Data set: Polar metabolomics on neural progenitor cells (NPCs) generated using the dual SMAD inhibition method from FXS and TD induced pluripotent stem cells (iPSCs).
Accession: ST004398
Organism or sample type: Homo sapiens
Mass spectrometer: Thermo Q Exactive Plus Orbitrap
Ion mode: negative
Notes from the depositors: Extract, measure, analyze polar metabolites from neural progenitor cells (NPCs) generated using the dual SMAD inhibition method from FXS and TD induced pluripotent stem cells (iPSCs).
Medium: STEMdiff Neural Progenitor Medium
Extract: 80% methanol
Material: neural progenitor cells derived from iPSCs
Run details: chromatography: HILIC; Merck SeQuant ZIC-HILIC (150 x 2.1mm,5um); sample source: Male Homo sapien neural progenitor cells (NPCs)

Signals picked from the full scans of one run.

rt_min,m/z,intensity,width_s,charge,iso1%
2.52,102.018,1.6e5,14,-,-
2.52,124.039,1.6e5,40,-,-
2.52,193.036,1.5e5,14,-,-
2.52,139.069,1.4e5,9,-,-
2.52,115.002,1.4e5,7,-,-
2.54,75.007,1.1e6,292,-,-
2.54,85.003,3.1e5,24,-,-
2.54,123.066,3.0e5,40,-,-
2.54,156.041,2.2e5,30,-,-
2.54,101.034,1.8e5,44,-,-
2.54,96.968,1.6e5,18,-,-
2.54,109.051,1.5e5,13,-,-
2.54,131.009,1.5e5,9,-,-
2.56,171.011,2.9e5,14,-,-
2.56,357.062,2.9e5,13,-,-
2.56,73.028,2.3e5,51,-,-
2.59,154.025,2.3e5,33,-,-
2.59,180.033,2.0e5,10,-,-
2.59,102.055,1.9e5,23,-,-
2.61,169.097,3.8e5,87,-,-
2.61,217.084,3.0e5,23,-,-
2.61,227.068,2.9e5,6,-,-
2.61,85.039,2.9e5,121,-,-
2.61,197.057,2.6e5,16,-,-
2.61,129.029,2.6e5,17,-,-
2.61,176.065,2.5e5,21,-,-
2.61,93.027,2.1e5,54,-,-
2.61,209.067,2.0e5,23,-,-
2.61,190.081,1.8e5,27,-,-
2.61,125.054,1.8e5,20,-,-
2.61,174.086,1.8e5,34,-,-
2.61,175.098,1.8e5,20,-,-
2.61,170.071,1.7e5,7,-,-
2.61,71.012,1.4e5,6,-,-
2.63,100.998,9.5e5,13,-,-
2.63,149.000,5.9e5,10,-,-
2.63,134.006,3.1e5,16,-,-
2.63,112.998,1.8e5,33,-,-
2.63,130.086,1.6e5,20,-,-
2.68,117.020,1.1e6,26,-,-
2.68,215.068,2.6e5,28,-,-
2.68,204.052,2.6e5,31,-,-
2.68,221.068,2.4e5,10,-,-
2.68,175.025,2.4e5,21,-,-
2.68,253.121,2.4e5,14,-,-
2.68,219.052,2.2e5,31,-,-
2.68,188.065,2.1e5,6,-,-
2.68,176.093,2.1e5,48,-,-
2.68,171.030,2.1e5,30,-,-
2.68,188.082,2.0e5,24,-,-
2.68,170.996,2.0e5,27,-,-
2.68,110.071,1.9e5,48,-,-
2.68,181.051,1.8e5,23,-,-
2.68,198.041,1.7e5,7,-,-
2.68,228.100,1.7e5,3,-,-
2.68,229.109,1.5e5,4,-,-
2.68,215.076,1.4e5,7,-,-
2.71,109.003,5.1e5,20,-,-
2.71,94.040,4.9e5,30,-,-
2.71,164.057,2.9e5,13,-,-
2.71,83.032,2.7e5,27,-,-
2.71,142.061,2.5e5,24,-,-
2.71,215.057,2.3e5,40,-,-
2.71,74.989,2.3e5,14,-,-
2.71,192.088,2.2e5,61,-,-
2.71,122.024,2.1e5,36,-,-
2.71,80.024,1.9e5,11,-,-
2.71,143.082,1.6e5,10,-,-
2.73,482.349,4.4e5,27,1,29
2.73,107.049,3.2e5,44,-,-
2.73,124.047,1.6e5,13,-,-
2.75,212.075,1.4e5,13,-,-
2.78,201.041,2.1e5,4,-,-
2.78,126.066,2.0e5,20,-,-
2.80,157.086,1.6e5,43,-,-
2.87,115.014,1.1e6,9,-,-
2.87,76.987,8.7e5,9,-,-
2.87,115.039,7.8e5,23,-,-
2.87,109.003,5.8e5,7,-,-
2.87,132.029,5.5e5,7,-,-
2.87,73.015,5.1e5,206,-,-
2.87,106.043,3.6e5,10,-,-
2.87,127.014,3.6e5,9,-,-
2.87,106.043,3.5e5,13,-,-
2.87,168.077,3.4e5,33,-,-
2.87,101.982,3.3e5,7,-,-
2.87,220.084,3.1e5,3,-,-
2.87,142.061,3.0e5,6,-,-
2.87,238.084,2.8e5,3,-,-
2.87,190.081,2.4e5,16,-,-
2.87,215.105,2.2e5,7,-,-
2.87,108.027,2.2e5,7,-,-
2.87,163.025,2.2e5,11,-,-
2.87,82.048,2.2e5,16,-,-
2.87,148.014,2.0e5,9,-,-
2.87,195.067,2.0e5,16,-,-
2.87,145.059,2.0e5,7,-,-
2.87,174.030,1.8e5,10,-,-
2.87,96.032,1.8e5,16,-,-
2.87,148.087,1.6e5,9,-,-
2.87,173.065,1.6e5,7,-,-
2.87,106.016,1.5e5,10,-,-
2.87,130.050,1.5e5,18,-,-
2.87,106.004,1.4e5,9,-,-
2.87,246.063,1.4e5,3,-,-
2.87,91.039,1.4e5,17,-,-
2.92,153.041,1.4e5,14,-,-
2.94,98.948,2.5e5,7,-,-
2.94,102.055,1.6e5,26,-,-
2.97,209.045,3.3e5,30,-,-
2.97,192.050,1.5e5,16,-,-
2.99,124.047,1.7e5,16,-,-
3.01,134.046,3.8e5,43,-,-
3.01,106.036,2.6e5,9,-,-
3.01,142.050,1.7e5,48,-,-
3.01,143.070,1.4e5,48,-,-
3.01,115.002,1.4e5,14,-,-
3.06,426.287,1.1e6,24,-,-
3.06,101.059,7.8e5,64,-,-
3.11,117.020,5.8e5,7,-,-
3.11,427.290,2.7e5,22,-,-
3.11,91.039,1.4e5,6,-,-
3.13,353.049,1.2e6,15,1,23
3.13,135.011,9.8e5,16,-,-
3.13,175.098,1.5e5,11,-,-
3.16,136.014,3.6e5,23,-,-
3.16,171.102,1.8e5,77,-,-
3.16,151.025,1.7e5,14,-,-
3.16,185.111,1.5e5,28,-,-
3.18,117.019,6.5e5,7,-,-
3.18,106.043,3.3e5,23,-,-
3.18,175.025,2.5e5,40,-,-
3.18,160.087,2.1e5,54,-,-
3.18,170.071,2.1e5,24,-,-
3.18,171.030,2.0e5,6,-,-
3.18,125.054,1.8e5,9,-,-
3.18,195.067,1.8e5,10,-,-
3.18,108.027,1.8e5,10,-,-
3.18,190.081,1.7e5,18,-,-
3.18,198.042,1.7e5,11,-,-
3.18,179.093,1.7e5,20,-,-
3.18,188.046,1.5e5,17,-,-
3.20,132.029,2.3e5,13,-,-
3.20,129.029,2.0e5,9,-,-
3.20,101.034,1.5e5,10,-,-
3.23,128.932,3.5e5,13,-,-
3.23,82.945,1.8e5,10,-,-
3.25,126.935,4.5e5,14,-,-
3.35,117.019,7.9e5,6,-,-
3.35,176.038,6.7e5,21,-,-
3.35,106.043,2.8e5,16,-,-
3.35,124.039,2.3e5,14,-,-
3.35,254.105,2.1e5,8,-,-
3.35,126.066,2.1e5,14,-,-
3.35,102.018,1.6e5,7,-,-
3.35,96.032,1.5e5,16,-,-
3.35,91.039,1.4e5,19,-,-
3.37,140.034,2.0e5,31,-,-
3.37,212.075,1.7e5,36,-,-
3.37,96.968,1.7e5,26,-,-
3.39,106.036,3.3e5,10,-,-
3.39,112.998,1.4e5,19,-,-
3.44,167.045,1.6e5,39,-,-
3.49,124.047,1.6e5,29,-,-
3.49,148.014,1.5e5,30,-,-
3.51,172.957,4.2e5,66,-,-
3.51,102.055,1.5e5,46,-,-
3.56,214.109,2.5e5,26,-,-
3.56,154.025,2.1e5,16,-,-
3.56,188.046,1.6e5,23,-,-
3.56,142.061,1.5e5,10,-,-
3.58,190.081,1.8e5,44,-,-
3.58,175.098,1.6e5,36,-,-
3.63,87.044,5.6e5,43,-,-
3.63,106.044,3.8e5,6,-,-
3.63,266.116,3.5e5,17,-,-
3.63,134.046,3.0e5,36,-,-
3.63,197.057,2.9e5,33,-,-
3.63,176.093,2.3e5,40,-,-
3.63,147.075,2.2e5,27,-,-
3.63,125.054,2.2e5,26,-,-
3.63,134.059,2.1e5,14,-,-
3.63,163.050,2.0e5,27,-,-
3.63,203.076,2.0e5,6,-,-
3.63,209.067,2.0e5,51,-,-
3.63,108.027,2.0e5,26,-,-
3.63,215.105,2.0e5,14,-,-
3.63,204.052,2.0e5,27,-,-
3.63,192.041,2.0e5,53,-,-
3.63,101.034,1.9e5,34,-,-
3.63,163.025,1.9e5,16,-,-
3.63,120.032,1.9e5,27,-,-
3.63,198.041,1.8e5,7,-,-
3.63,129.045,1.8e5,17,-,-
3.63,195.067,1.8e5,29,-,-
3.63,173.065,1.8e5,10,-,-
3.63,93.019,1.7e5,16,-,-
3.63,166.098,1.5e5,6,-,-
3.63,139.069,1.5e5,7,-,-
3.63,169.061,1.5e5,17,-,-
3.63,109.051,1.4e5,6,-,-
3.66,133.991,4.0e5,13,-,-
3.66,185.111,1.4e5,23,-,-
3.68,182.963,1.8e5,97,-,-
3.70,168.066,1.3e6,14,1,11
3.70,191.082,4.4e5,21,-,-
3.73,150.055,2.7e5,16,-,-
3.75,186.066,1.6e5,9,-,-
3.75,298.914,1.5e5,57,-,-
3.75,143.082,1.5e5,14,-,-
3.78,135.970,2.7e5,208,-,-
3.78,162.959,2.4e5,64,-,-
3.80,72.008,2.1e5,47,-,-
3.80,103.998,1.7e5,21,-,-
3.85,198.954,2.5e5,94,-,-
3.87,258.921,2.1e5,61,-,-
3.89,125.054,2.6e5,16,-,-
3.89,96.976,1.8e5,88,-,-
3.89,96.032,1.7e5,6,-,-
3.92,136.990,3.1e5,13,-,-
3.92,124.047,1.8e5,14,-,-
3.92,192.052,1.7e5,9,-,-
3.92,102.018,1.4e5,14,-,-
3.94,240.089,4.1e5,10,-,-
3.94,195.067,2.1e5,11,-,-
3.94,181.051,2.1e5,24,-,-
3.94,215.105,2.0e5,6,-,-
3.94,252.088,2.0e5,16,-,-
3.94,179.093,1.9e5,13,-,-
3.94,141.020,1.8e5,6,-,-
3.94,167.045,1.7e5,19,-,-
3.94,228.100,1.5e5,6,-,-
3.97,134.046,2.7e5,19,-,-
3.97,197.057,2.3e5,11,-,-
3.97,171.030,2.3e5,24,-,-
3.97,123.038,2.2e5,47,-,-
3.97,219.052,1.6e5,17,-,-
3.97,214.092,1.6e5,17,-,-
3.97,188.046,1.6e5,16,-,-
3.97,208.062,1.5e5,7,-,-
3.99,174.030,2.2e5,30,-,-
4.01,162.022,8.3e5,20,-,-
4.04,89.013,9.6e5,21,-,-
4.04,158.054,4.3e5,21,-,-
4.04,192.033,4.3e5,21,-,-
4.04,178.072,3.3e5,47,-,-
4.04,222.078,2.7e5,17,-,-
4.04,170.071,2.5e5,21,-,-
4.04,201.041,1.9e5,44,-,-
4.04,186.067,1.9e5,17,-,-
4.04,108.027,1.9e5,19,-,-
4.04,96.032,1.8e5,7,-,-
4.04,145.015,1.8e5,9,-,-
4.04,91.039,1.7e5,20,-,-
4.04,102.018,1.6e5,11,-,-
4.04,153.041,1.4e5,6,-,-
4.06,117.020,1.1e6,27,-,-
4.06,108.032,3.7e5,67,-,-
4.06,119.048,2.6e5,17,-,-
4.06,154.025,2.2e5,24,-,-
4.06,163.025,2.0e5,20,-,-
4.06,199.081,1.9e5,26,-,-
4.06,193.036,1.7e5,17,-,-
4.06,203.076,1.6e5,6,-,-
4.06,205.109,1.4e5,11,-,-
4.08,103.039,2.2e5,20,-,-
4.08,124.047,1.9e5,14,-,-
4.08,156.041,1.7e5,7,-,-
4.11,185.111,1.7e5,16,-,-
4.13,112.984,2.5e5,151,-,-
4.16,326.066,1.9e5,18,-,-
4.16,304.084,2.9e5,21,-,-
4.16,394.067,2.8e5,11,1,15
4.18,117.019,3.9e5,4,-,-
4.18,103.998,1.8e5,31,-,-
4.18,79.955,1.7e5,10,-,-
4.18,96.976,1.7e5,27,-,-
4.18,115.002,1.6e5,14,-,-
4.20,463.192,1.1e6,18,1,24
4.20,260.094,7.2e5,18,-,-
4.25,220.090,2.5e5,9,-,-
4.25,215.105,1.7e5,14,-,-
4.25,498.041,1.7e5,21,1,31
4.27,148.014,1.7e5,7,-,-
4.27,156.041,1.6e5,8,-,-
4.30,85.003,3.3e5,10,-,-
4.30,440.216,2.6e5,16,-,-
4.30,106.043,2.5e5,8,-,-
4.30,101.982,1.7e5,13,-,-
4.30,543.186,1.6e5,17,-,-
4.30,145.059,1.5e5,8,-,-
4.32,189.003,4.3e5,16,-,-
4.32,410.113,2.4e5,13,1,20
4.34,188.093,6.0e5,14,-,-
4.34,229.084,5.9e5,27,-,-
4.34,227.105,5.4e5,8,-,-
4.34,223.073,5.3e5,11,-,-
4.34,224.094,4.6e5,28,-,-
4.34,147.055,4.1e5,24,-,-
4.34,246.100,3.5e5,6,-,-
4.34,249.055,3.0e5,18,-,-
4.34,257.079,2.7e5,10,-,-
4.34,176.093,2.4e5,6,-,-
4.34,242.068,2.4e5,25,-,-
4.34,294.111,2.4e5,21,-,-
4.34,268.095,2.3e5,70,-,-
4.34,281.116,2.3e5,22,-,-
4.34,141.020,2.3e5,7,-,-
4.34,208.062,2.2e5,8,-,-
4.34,245.116,2.1e5,10,-,-
4.34,256.084,2.0e5,13,-,-
4.34,256.095,2.0e5,13,-,-
4.34,126.066,2.0e5,8,-,-
4.34,234.063,1.9e5,10,-,-
4.34,195.067,1.8e5,13,-,-
4.34,236.094,1.8e5,20,-,-
4.34,102.055,1.8e5,6,-,-
4.34,285.111,1.7e5,28,-,-
4.34,205.109,1.7e5,13,-,-
4.34,308.127,1.7e5,21,-,-
4.34,290.116,1.6e5,13,-,-
4.34,224.069,1.6e5,4,-,-
4.34,232.120,1.6e5,6,-,-
4.34,305.127,1.5e5,23,-,-
4.34,286.106,1.5e5,4,-,-
4.37,439.212,1.2e6,16,-,-
4.37,110.974,5.8e5,11,-,-
4.37,172.070,5.3e5,24,-,-
4.37,189.089,2.4e5,25,-,-
4.37,108.027,1.9e5,11,-,-
4.37,212.075,1.7e5,21,-,-
4.37,174.049,1.5e5,13,-,-
4.37,147.038,1.5e5,6,-,-
4.37,108.008,1.5e5,6,-,-
4.39,445.200,1.1e6,13,1,22
4.39,134.054,3.6e5,13,-,-
4.39,188.082,3.1e5,10,-,-
4.39,163.069,3.0e5,23,-,-
4.39,444.204,2.9e5,14,-,-
4.39,166.025,2.7e5,44,-,-
4.39,249.089,2.5e5,11,-,-
4.39,106.029,2.5e5,7,-,-
4.39,204.052,2.5e5,21,-,-
4.39,175.025,2.4e5,18,-,-
4.39,265.085,1.9e5,8,-,-
4.39,280.132,1.7e5,18,-,-
4.39,162.041,1.5e5,8,-,-
4.39,548.178,1.4e5,14,-,-
4.42,117.020,1.1e6,16,-,-
4.42,322.077,1.1e6,20,-,-
4.42,200.093,1.1e6,54,-,-
4.42,156.056,8.9e5,11,-,-
4.42,203.093,8.7e5,84,-,-
4.42,146.081,7.1e5,21,-,-
4.42,461.194,4.6e5,14,1,21
4.42,115.029,4.6e5,11,-,-
4.42,197.083,3.9e5,23,-,-
4.42,549.174,3.2e5,14,1,24
4.42,219.100,2.5e5,21,-,-
4.42,160.087,1.9e5,14,-,-
4.42,244.100,1.8e5,21,-,-
4.44,188.057,1.1e6,24,-,-
4.44,191.093,1.0e6,50,-,-
4.44,159.030,9.8e5,55,-,-
4.44,239.105,7.8e5,10,1,16
4.44,230.104,7.2e5,22,-,-
4.44,243.100,7.2e5,20,-,-
4.44,137.046,6.5e5,21,-,-
4.44,143.035,6.2e5,47,-,-
4.44,255.100,6.0e5,24,-,-
4.44,241.084,5.6e5,11,-,-
4.44,242.105,4.9e5,11,-,-
4.44,213.078,4.3e5,20,-,-
4.44,244.084,4.0e5,16,-,-
4.44,220.084,4.0e5,11,-,-
4.44,257.116,3.9e5,20,-,-
4.44,207.088,3.7e5,81,-,-
4.44,149.071,3.6e5,21,-,-
4.44,137.054,3.6e5,40,-,-
4.44,107.049,3.4e5,82,-,-
4.44,231.100,3.4e5,7,-,-
4.44,282.111,3.3e5,11,-,-
4.44,216.052,3.0e5,24,-,-
4.44,278.116,3.0e5,6,-,-
4.44,122.054,2.9e5,16,-,-
4.44,234.099,2.8e5,11,-,-
4.44,270.111,2.8e5,10,-,-
4.44,112.003,2.8e5,34,-,-
4.44,217.084,2.7e5,25,-,-
4.44,241.121,2.3e5,10,-,-
4.44,145.059,2.3e5,10,-,-
4.44,273.111,2.3e5,11,-,-
4.44,190.081,2.3e5,11,-,-
4.44,179.093,2.2e5,16,-,-
4.44,279.100,2.0e5,4,-,-
4.44,147.075,2.0e5,21,-,-
4.44,107.031,1.9e5,6,-,-
4.44,254.080,1.9e5,19,-,-
4.44,178.025,1.8e5,7,-,-
4.44,101.034,1.6e5,8,-,-
